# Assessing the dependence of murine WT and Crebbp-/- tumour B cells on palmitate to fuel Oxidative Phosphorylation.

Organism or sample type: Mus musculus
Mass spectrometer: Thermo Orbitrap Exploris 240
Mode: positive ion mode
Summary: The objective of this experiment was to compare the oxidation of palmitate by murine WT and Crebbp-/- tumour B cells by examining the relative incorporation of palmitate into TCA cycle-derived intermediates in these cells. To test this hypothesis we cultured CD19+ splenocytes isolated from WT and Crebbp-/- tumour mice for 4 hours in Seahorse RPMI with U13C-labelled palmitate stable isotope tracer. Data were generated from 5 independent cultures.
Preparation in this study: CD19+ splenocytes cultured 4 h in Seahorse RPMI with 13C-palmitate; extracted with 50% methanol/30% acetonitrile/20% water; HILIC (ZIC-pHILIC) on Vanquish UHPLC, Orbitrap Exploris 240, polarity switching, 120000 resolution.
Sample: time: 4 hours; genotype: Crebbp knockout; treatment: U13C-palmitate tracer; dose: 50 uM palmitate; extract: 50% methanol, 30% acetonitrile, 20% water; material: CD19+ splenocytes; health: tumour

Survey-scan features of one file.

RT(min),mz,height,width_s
17.31,212.088,5.1e5,19
17.31,196.080,8.3e4,65
17.31,388.197,6.6e4,120
17.31,236.081,6.3e4,44
17.31,254.064,5.8e4,168
17.32,194.118,1.0e6,14
17.32,217.950,6.2e4,111
17.32,428.276,6.0e4,35
17.34,115.123,1.4e5,3
17.34,212.051,9.8e4,6
17.34,710.222,5.6e4,19
17.36,95.061,1.5e6,4
17.36,118.086,5.7e5,5
17.36,100.074,6.1e4,19
17.37,102.055,7.1e5,93
17.39,397.686,6.2e4,21
17.40,95.061,1.4e6,4
17.40,194.118,1.1e6,10
17.40,382.201,1.7e5,93
17.42,118.086,5.7e5,7
17.42,186.124,4.8e5,4
17.42,212.107,1.2e5,18
17.44,88.076,2.3e5,22
17.44,195.088,1.2e5,138
17.49,118.086,5.2e5,5
17.49,213.092,2.0e5,148
17.49,212.138,1.0e5,29
17.49,218.984,6.3e4,95
17.50,143.040,5.8e4,133
17.52,95.061,1.4e6,8
17.52,104.071,1.1e6,36
17.52,168.069,1.1e5,66
17.52,210.112,9.2e4,151
17.53,118.086,5.8e5,5
17.53,122.006,9.8e4,188
17.55,242.158,6.4e4,22
17.55,101.071,5.6e4,14
17.57,132.075,5.7e4,22
17.58,194.085,1.5e6,8
17.58,213.095,6.0e5,153
17.60,212.088,5.5e5,25
17.63,291.640,2.5e5,188
17.65,194.118,1.1e6,10
17.65,215.103,9.2e4,124
17.66,95.061,1.3e6,10
17.66,118.086,6.3e5,20
17.70,212.052,1.0e5,14
17.73,174.001,5.9e4,24
17.75,194.118,9.5e5,7
17.75,300.645,2.3e5,186
17.75,193.095,8.0e4,131
17.75,336.181,6.3e4,109
17.76,102.055,6.8e5,17
17.78,214.099,6.0e5,85
17.78,186.124,4.6e5,10
17.80,274.994,6.0e4,97
17.83,98.071,7.9e4,23
17.85,96.957,1.3e5,181
17.86,212.053,1.1e5,15
17.88,97.991,3.4e5,124
17.89,273.960,9.9e4,174
17.91,88.076,2.2e5,7
17.91,175.133,7.2e4,53
17.93,123.040,2.8e5,97
17.93,94.065,7.7e4,85
17.99,212.088,6.0e5,43
18.03,271.144,7.7e5,22
18.03,462.147,9.2e4,130
18.04,212.081,8.0e4,13
18.06,198.001,8.9e4,68
18.07,186.124,4.0e5,16
18.07,272.147,5.6e4,23
18.09,212.137,7.8e4,9
18.11,144.066,7.1e4,126
18.12,212.099,9.8e5,8
18.12,212.103,4.5e5,5
18.14,102.055,6.9e5,18
18.16,186.124,4.0e5,4
18.17,212.108,8.2e4,28
18.19,292.142,7.7e4,19
18.20,118.086,4.5e5,13
18.20,202.922,1.0e5,104
18.22,104.071,1.0e6,13
18.22,95.061,9.3e5,6
18.22,194.118,8.3e5,8
18.24,186.124,3.6e5,13
18.27,95.061,8.5e5,7
18.27,119.040,1.0e5,185
18.29,168.096,9.9e4,271
18.30,212.089,4.6e5,41
18.30,212.136,6.8e4,7
18.34,275.091,1.2e5,136
18.37,95.061,7.5e5,4
18.38,101.079,4.3e5,12
18.42,194.085,1.0e6,8
18.42,194.118,7.4e5,16
18.42,212.078,6.4e4,10
18.47,118.086,4.1e5,17
18.61,97.991,3.3e5,10
18.66,101.079,4.0e5,16
